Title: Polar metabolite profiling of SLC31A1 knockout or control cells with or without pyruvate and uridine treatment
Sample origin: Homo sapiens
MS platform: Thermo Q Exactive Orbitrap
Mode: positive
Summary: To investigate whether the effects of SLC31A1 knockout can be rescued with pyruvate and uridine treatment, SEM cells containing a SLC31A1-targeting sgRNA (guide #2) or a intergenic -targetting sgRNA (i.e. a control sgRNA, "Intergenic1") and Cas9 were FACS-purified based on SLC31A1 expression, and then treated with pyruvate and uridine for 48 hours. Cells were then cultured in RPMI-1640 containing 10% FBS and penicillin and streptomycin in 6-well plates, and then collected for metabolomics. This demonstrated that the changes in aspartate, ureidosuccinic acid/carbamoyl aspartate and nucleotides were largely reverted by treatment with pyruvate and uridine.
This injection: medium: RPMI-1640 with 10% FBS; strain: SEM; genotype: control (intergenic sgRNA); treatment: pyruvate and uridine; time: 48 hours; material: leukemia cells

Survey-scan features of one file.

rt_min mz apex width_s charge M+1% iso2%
11.98 607.110 2.9e4 52 - - -
11.98 193.134 2.9e4 117 - - -
11.98 348.069 2.8e4 25 - - -
11.98 461.104 2.7e4 12 - - -
11.98 188.055 2.7e4 14 - - -
12.01 455.102 9.5e4 77 - - -
12.01 606.083 8.8e4 15 - - -
12.01 398.994 7.6e4 17 - - -
12.01 420.020 4.2e4 17 - - -
12.01 482.113 3.3e4 23 - - -
12.01 284.991 3.2e4 15 - - -
12.01 156.138 3.0e4 108 - - -
12.01 523.128 2.9e4 37 - - -
12.01 464.101 2.8e4 12 - - -
12.01 467.115 2.7e4 18 - - -
12.04 488.124 1.4e5 83 1 21 -
12.04 649.095 7.0e4 18 - - -
12.04 493.079 6.1e4 44 - - -
12.04 536.007 5.0e4 23 - - -
12.04 423.075 3.9e4 51 - - -
12.04 478.087 3.2e4 51 - - -
12.04 557.124 3.1e4 12 - - -
12.06 342.042 5.6e4 20 - - -
12.06 337.134 4.7e4 21 - - -
12.06 515.101 3.9e4 51 - - -
12.06 500.124 3.8e4 74 - - -
12.06 397.097 3.5e4 46 - - -
12.09 320.060 1.4e5 20 - - -
12.09 208.045 7.5e4 60 - - -
12.09 505.958 5.4e4 18 - - -
12.09 381.081 4.8e4 15 - - -
12.09 621.691 3.7e4 18 - - -
12.11 399.091 2.1e5 15 - - -
12.11 405.043 1.8e5 15 - - -
12.11 382.077 1.6e5 17 - - -
12.11 483.991 1.3e5 21 - - -
12.11 621.314 8.9e4 9 - - -
12.11 458.113 6.6e4 110 - - -
12.11 468.097 6.5e4 34 - - -
12.11 404.046 5.1e4 12 - - -
